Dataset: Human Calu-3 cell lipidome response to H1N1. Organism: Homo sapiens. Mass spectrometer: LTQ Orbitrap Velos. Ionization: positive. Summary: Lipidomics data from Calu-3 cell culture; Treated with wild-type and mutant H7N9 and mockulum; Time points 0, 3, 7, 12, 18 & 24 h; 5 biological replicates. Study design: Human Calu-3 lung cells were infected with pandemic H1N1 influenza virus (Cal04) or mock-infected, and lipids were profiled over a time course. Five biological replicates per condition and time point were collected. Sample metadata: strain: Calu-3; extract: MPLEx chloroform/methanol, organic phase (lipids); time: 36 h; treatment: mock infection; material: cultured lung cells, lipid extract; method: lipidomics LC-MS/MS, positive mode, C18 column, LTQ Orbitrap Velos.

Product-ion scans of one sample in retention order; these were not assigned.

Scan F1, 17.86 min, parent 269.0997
**TOP (over 60%)** 237.2655; 251.3012
**MID (5 to 25%)** 223.2701; 219.1837; 227.1796; 213.2333; 163.1732; 215.2119; 209.2490; 149.1069
**LOW (up to 5%)** 171.1880; 222.0529; 169.2112

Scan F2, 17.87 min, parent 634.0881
**TOP (over 60%)** 170.0242
**MID (5 to 25%)** 602.0976; 138.0220; 574.0897
**LOW (up to 5%)** 615.6084

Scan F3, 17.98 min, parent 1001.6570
**TOP (over 60%)** 548.2703; 476.3379; 522.3647
**HIGH (25 to 60%)** 940.4393
**MID (5 to 25%)** 506.4296; 896.6617; 504.3875; 914.7516; 983.7089; 835.6079; 751.6885; 433.2311; 970.4891; 853.7238; 979.6110; 965.5842; 415.2293; 807.3195

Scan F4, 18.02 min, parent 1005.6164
**TOP (over 60%)** 480.3655; 987.5670
**HIGH (25 to 60%)** 496.3508; 339.3201; 482.3940; 524.6113
**MID (5 to 25%)** 915.2543; 510.4412; 946.5344; 484.3491; 986.7913; 526.6042; 750.5038; 907.5657; 882.7078; 551.5580; 613.7964; 809.6299

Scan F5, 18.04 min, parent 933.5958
**TOP (over 60%)** 480.3489; 339.3026; 454.3272
**HIGH (25 to 60%)** 915.4237
**MID (5 to 25%)** 916.1838; 916.9347; 436.3840; 462.4264; 688.4972
**LOW (up to 5%)** 897.5211; 544.4576; 926.4773

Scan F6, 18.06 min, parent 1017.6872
**TOP (over 60%)** 184.0730; 104.1070
**HIGH (25 to 60%)** 522.3544; 496.3391
**MID (5 to 25%)** 504.3441; 478.3289

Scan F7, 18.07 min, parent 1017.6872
**TOP (over 60%)** 522.3934; 496.3653
**HIGH (25 to 60%)** 625.4870; 599.4831
**MID (5 to 25%)** 504.3970; 478.3695; 536.4972; 510.4670

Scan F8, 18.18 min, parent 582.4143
**TOP (over 60%)** 524.5070; 564.2444
**HIGH (25 to 60%)** 523.5203; 582.4130; 552.3456
**MID (5 to 25%)** 565.4584; 522.6084; 441.3957; 573.6320; 547.4022; 526.2416; 184.0946; 553.2813; 340.2711

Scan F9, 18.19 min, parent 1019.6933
**TOP (over 60%)** 184.0730
**HIGH (25 to 60%)** 104.1070
**MID (5 to 25%)** 185.0766; 541.1167; 105.1103
**LOW (up to 5%)** 186.0774

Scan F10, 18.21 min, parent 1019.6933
**TOP (over 60%)** 523.3993; 522.4046; 496.3682; 497.3728
**HIGH (25 to 60%)** 626.4707; 600.4795; 599.4508; 625.5115
**MID (5 to 25%)** 524.3778; 498.3767; 505.3931; 541.2043; 478.3717; 479.3468; 504.3826; 627.5491; 537.3671; 511.3818

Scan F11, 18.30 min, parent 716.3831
**TOP (over 60%)** 656.4819; 517.8756
**HIGH (25 to 60%)** 620.6478; 698.7181; 360.2573; 671.5098; 707.3889
**MID (5 to 25%)** 470.3958; 697.7096; 357.2654; 461.0375; 468.2437; 688.5790; 659.5597; 375.1945; 184.0653; 684.5557; 276.2625

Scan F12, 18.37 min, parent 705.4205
**TOP (over 60%)** 184.0731; 522.3549; 104.1071
**MID (5 to 25%)** 504.3440

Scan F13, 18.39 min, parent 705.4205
**TOP (over 60%)** 522.3756; 504.4618
**HIGH (25 to 60%)** 287.1280
**MID (5 to 25%)** 687.5815; 511.2273

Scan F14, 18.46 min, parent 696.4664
**TOP (over 60%)** 522.3546; 184.0730
**HIGH (25 to 60%)** 104.1070
**MID (5 to 25%)** 504.3440

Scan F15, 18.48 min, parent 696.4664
**TOP (over 60%)** 522.3583
**MID (5 to 25%)** 497.8849; 543.0640; 682.3958; 678.5988; 675.3218; 403.2430; 664.1401; 677.7366
**LOW (up to 5%)** 623.5596

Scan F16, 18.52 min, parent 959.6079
**TOP (over 60%)** 480.3263
**MID (5 to 25%)** 462.3238; 339.2927

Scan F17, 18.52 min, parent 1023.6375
**TOP (over 60%)** 485.2636; 104.1070
**MID (5 to 25%)** 146.9816; 544.3354; 339.2893

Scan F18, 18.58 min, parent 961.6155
**TOP (over 60%)** 340.2923; 339.2891
**HIGH (25 to 60%)** 341.2949
**MID (5 to 25%)** 309.2976; 504.3288; 184.0741
**LOW (up to 5%)** 242.8252; 416.8687; 285.0845; 397.3573; 548.4843; 412.0154; 272.7776; 225.9886; 157.8504

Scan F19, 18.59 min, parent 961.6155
**TOP (over 60%)** 481.3206; 482.4113; 480.3092
**HIGH (25 to 60%)** 463.2903
**MID (5 to 25%)** 462.3803; 464.3060; 339.3203; 943.5533; 340.2836; 341.3261

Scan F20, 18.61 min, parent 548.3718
**TOP (over 60%)** 530.3749; 184.0140
**MID (5 to 25%)** 443.2546; 461.2840

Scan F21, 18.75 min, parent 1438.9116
**TOP (over 60%)** 1333.7476
**HIGH (25 to 60%)** 1131.7280; 1351.5854; 1421.0117; 1279.0691; 1404.0012; 1192.9138; 1070.5608; 641.4318; 1113.4089
**MID (5 to 25%)** 964.4924; 825.6412; 1042.6891; 1208.5192; 1341.8452; 1394.6333; 1049.7296

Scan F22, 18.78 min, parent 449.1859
**TOP (over 60%)** 243.0595
**HIGH (25 to 60%)** 417.2584
**MID (5 to 25%)** 431.2728; 393.1468; 165.0290; 392.2598; 432.8096; 213.0649
**LOW (up to 5%)** 223.1910

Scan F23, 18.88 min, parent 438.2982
**TOP (over 60%)** 420.4140
**HIGH (25 to 60%)** 284.3165

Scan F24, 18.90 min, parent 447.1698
**TOP (over 60%)** 391.1725
**HIGH (25 to 60%)** 431.0621
**MID (5 to 25%)** 335.2339; 429.4050; 259.0716
**LOW (up to 5%)** 279.1304; 241.1406; 231.1509; 141.1640

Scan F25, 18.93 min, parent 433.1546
**TOP (over 60%)** 377.1048
**HIGH (25 to 60%)** 320.9552; 335.2599
**MID (5 to 25%)** 279.0954; 322.9800; 215.1973; 245.0432; 415.2848; 223.0484; 318.9933

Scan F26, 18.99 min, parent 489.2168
**TOP (over 60%)** 433.1445
**HIGH (25 to 60%)** 377.0793

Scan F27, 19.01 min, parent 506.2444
**TOP (over 60%)** 104.1069; 365.3045; 447.2777
**HIGH (25 to 60%)** 184.0731
**MID (5 to 25%)** 485.2626; 125.0002; 446.2731; 155.0098; 163.0145; 134.9978; 321.0142; 355.2875; 429.2483; 421.3303; 407.0115; 181.0192; 434.9416

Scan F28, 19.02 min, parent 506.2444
**TOP (over 60%)** 446.3757; 419.3346
**HIGH (25 to 60%)** 447.3996
**MID (5 to 25%)** 489.2301; 370.4454; 413.4433; 478.3275; 463.4273; 365.3979
**LOW (up to 5%)** 474.3067; 412.5015; 433.3224; 462.3836

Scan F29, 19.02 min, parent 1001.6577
**TOP (over 60%)** 480.3449; 184.0732; 104.1071
**HIGH (25 to 60%)** 522.3550
**MID (5 to 25%)** 504.3448; 513.1041; 240.0996

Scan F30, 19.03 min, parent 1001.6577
**TOP (over 60%)** 522.3840; 480.3644
**HIGH (25 to 60%)** 583.5324
**MID (5 to 25%)** 513.1975; 625.5479; 940.5936; 504.4553; 536.4063; 494.3937; 983.4045; 512.3306
**LOW (up to 5%)** 511.2907; 945.3741; 584.4291

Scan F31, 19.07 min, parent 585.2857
**TOP (over 60%)** 567.3874
**HIGH (25 to 60%)** 527.2512; 568.4777
**MID (5 to 25%)** 525.3770; 524.2171; 576.6841; 317.0075; 566.5728; 526.5052; 261.0046; 511.4089; 549.3769; 371.2057; 529.2726; 497.2390; 555.2883; 455.2725; 556.2234

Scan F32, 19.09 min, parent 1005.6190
**TOP (over 60%)** 525.2825; 944.5916; 480.3022; 524.2147; 526.3779
**HIGH (25 to 60%)** 943.7694; 883.6055
**MID (5 to 25%)** 987.7441; 339.3157; 503.5222; 462.4072; 502.5058; 588.3470; 945.6378; 882.9962; 481.5582; 986.6545; 587.4343

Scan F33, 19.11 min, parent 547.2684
**TOP (over 60%)** 487.2954
**HIGH (25 to 60%)** 529.3658; 528.5029; 530.3339
**MID (5 to 25%)** 488.2991; 486.2866; 491.2094; 485.4299; 441.3017; 184.0370; 459.2957; 221.0220; 479.9512; 516.4192; 541.3804
**LOW (up to 5%)** 433.1942; 538.5494; 322.2805

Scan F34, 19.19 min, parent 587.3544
**TOP (over 60%)** 261.0139
**HIGH (25 to 60%)** 425.3021
**MID (5 to 25%)** 327.2826; 482.1595; 569.4263; 502.3907; 483.2079; 525.2636; 407.3063; 556.2039; 243.0239
**LOW (up to 5%)** 345.3981; 587.3570

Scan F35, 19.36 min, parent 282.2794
**TOP (over 60%)** 227.0793; 267.1304
**HIGH (25 to 60%)** 136.1825; 205.7763

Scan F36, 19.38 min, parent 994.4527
**TOP (over 60%)** 933.8757; 976.5687; 814.5503
**HIGH (25 to 60%)** 935.2921; 544.3983; 975.3938; 483.5658; 961.7097; 936.6182; 977.7933; 708.3606; 934.6838; 907.6720; 890.6204; 848.5336; 715.0615
**MID (5 to 25%)** 606.0079; 504.4916

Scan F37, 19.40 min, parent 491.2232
**TOP (over 60%)** 435.2996
**MID (5 to 25%)** 434.2508; 473.2967; 448.2924; 371.3248; 378.1423; 474.5228; 370.7043; 343.1746; 379.2442
**LOW (up to 5%)** 431.3206

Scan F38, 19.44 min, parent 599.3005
**TOP (over 60%)** 581.3540; 507.3994
**HIGH (25 to 60%)** 580.4579; 369.3658; 334.1631; 539.2055; 541.2509; 398.3333; 455.1879; 540.4080; 582.3730; 556.1928; 370.4313
**MID (5 to 25%)** 496.4570; 324.7650; 231.0905; 557.2797; 301.3369

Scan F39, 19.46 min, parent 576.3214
**TOP (over 60%)** 559.3986; 558.5177
**HIGH (25 to 60%)** 433.0201; 517.3554; 518.4829; 557.7458
**MID (5 to 25%)** 516.4722; 515.5069; 489.2902; 471.3992; 548.0517; 391.3944; 502.3313; 567.3995; 541.4407; 413.2857; 544.3241; 473.2870

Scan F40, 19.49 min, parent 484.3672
**TOP (over 60%)** 104.0963
**HIGH (25 to 60%)** 105.0573
**MID (5 to 25%)** 106.0429; 466.3215
**LOW (up to 5%)** 467.1728

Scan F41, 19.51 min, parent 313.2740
**TOP (over 60%)** 257.2248; 239.1923
**MID (5 to 25%)** 109.1348; 137.1466; 123.1372; 295.3048; 253.1371
**LOW (up to 5%)** 257.9546; 237.2212

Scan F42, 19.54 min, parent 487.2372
**TOP (over 60%)** 235.1091; 281.0702
**HIGH (25 to 60%)** 487.2365; 217.0987

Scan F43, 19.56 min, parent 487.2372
**TOP (over 60%)** 281.1245
**HIGH (25 to 60%)** 235.0947; 431.2380
**MID (5 to 25%)** 217.1514

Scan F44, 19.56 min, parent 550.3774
**TOP (over 60%)** 184.0730
**HIGH (25 to 60%)** 104.1070; 185.0766
**MID (5 to 25%)** 186.0774; 550.3765; 105.1103; 532.3658

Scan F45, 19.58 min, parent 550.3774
**TOP (over 60%)** 532.3948
**MID (5 to 25%)** 184.0003; 533.2317; 531.4440; 184.9832; 494.1954
**LOW (up to 5%)** 186.0060

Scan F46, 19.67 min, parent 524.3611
**TOP (over 60%)** 506.3446
**MID (5 to 25%)** 183.9892; 463.2211; 184.9713; 185.9468
**LOW (up to 5%)** 504.3755; 505.4105

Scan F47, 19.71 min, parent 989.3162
**TOP (over 60%)** 527.0961
**HIGH (25 to 60%)** 526.1632; 525.1709

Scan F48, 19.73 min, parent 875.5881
**TOP (over 60%)** 438.3526
**HIGH (25 to 60%)** 690.6689
**MID (5 to 25%)** 857.5659; 777.7588; 637.2615; 420.4354; 858.5807; 814.8019; 615.5414; 815.6978
**LOW (up to 5%)** 525.1957; 660.8165

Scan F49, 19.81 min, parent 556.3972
**TOP (over 60%)** 104.1071
**HIGH (25 to 60%)** 556.3966
**MID (5 to 25%)** 184.0731

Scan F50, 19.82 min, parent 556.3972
**TOP (over 60%)** 556.3918
**HIGH (25 to 60%)** 538.4559; 539.3907; 497.4002
**MID (5 to 25%)** 415.3292; 184.0300; 496.3076; 547.7906; 371.2723; 512.5616; 514.1158; 498.3583; 479.2893; 469.2865; 540.4752
**LOW (up to 5%)** 500.2871; 520.5188; 373.4125

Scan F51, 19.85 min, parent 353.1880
**TOP (over 60%)** 214.9858; 297.0889; 279.2013
**HIGH (25 to 60%)** 83.0671; 223.0653
**MID (5 to 25%)** 159.1511; 335.2037; 211.1422; 336.3649; 283.1189; 324.1669; 227.2449; 187.0432; 272.0168; 317.3392; 165.1680; 282.1311; 80.9911

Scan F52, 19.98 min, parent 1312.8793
**TOP (over 60%)** 819.6239; 914.5869; 1252.2250; 830.8737
**HIGH (25 to 60%)** 1225.9280; 789.6805; 1225.0470; 813.8387; 665.4340; 984.7803; 1045.6062; 936.9458; 911.8096; 1290.2852; 708.2746
**MID (5 to 25%)** 275.2819; 1268.6873; 483.4578

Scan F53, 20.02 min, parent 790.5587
**TOP (over 60%)** 605.7314; 773.7167
**HIGH (25 to 60%)** 772.5227; 731.7223; 692.4379
**MID (5 to 25%)** 606.4214; 729.7434; 747.7244; 717.7369; 591.7794; 353.2289; 607.8158; 693.1555; 680.5970; 645.5901; 744.5741; 685.4824; 730.4547

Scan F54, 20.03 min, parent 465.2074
**TOP (over 60%)** 465.2054
**HIGH (25 to 60%)** 259.0381; 257.0336; 258.0370
**MID (5 to 25%)** 193.0621; 194.0654; 195.0667; 163.0515
**LOW (up to 5%)** 179.0467; 164.0553; 161.0358; 211.0735; 213.0761; 212.0756; 177.0667; 243.0197

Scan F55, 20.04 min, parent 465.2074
**TOP (over 60%)** 256.9831; 257.9998; 259.0877
**HIGH (25 to 60%)** 447.3326
**MID (5 to 25%)** 446.3682; 311.3091; 409.1486; 433.3102
**LOW (up to 5%)** 193.0213; 177.1228; 310.2677; 179.2202

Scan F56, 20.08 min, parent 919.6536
**TOP (over 60%)** 482.2608
**HIGH (25 to 60%)** 421.2081
**MID (5 to 25%)** 167.9794; 544.2020
**LOW (up to 5%)** 290.9750

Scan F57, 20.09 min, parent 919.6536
**TOP (over 60%)** 482.2582
**MID (5 to 25%)** 858.5730; 421.3353; 605.3998

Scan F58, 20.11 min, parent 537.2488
**TOP (over 60%)** 184.0730
**MID (5 to 25%)** 104.1070; 185.0764; 149.0448; 300.0615; 281.0507; 282.0517; 299.0618; 345.9752
**LOW (up to 5%)** 124.9997

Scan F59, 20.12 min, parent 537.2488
**TOP (over 60%)** 519.4342; 520.1713
**HIGH (25 to 60%)** 183.9939; 518.4169; 504.0304
**MID (5 to 25%)** 477.3366; 281.9896; 476.3340; 185.0321; 281.0476; 479.2628; 493.3492; 501.2203
**LOW (up to 5%)** 399.2578

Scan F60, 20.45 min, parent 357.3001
**TOP (over 60%)** 269.0796
**HIGH (25 to 60%)** 265.2442; 339.3664
**MID (5 to 25%)** 268.0782; 341.0986; 267.0254; 287.2003; 340.3224
**LOW (up to 5%)** 141.1820
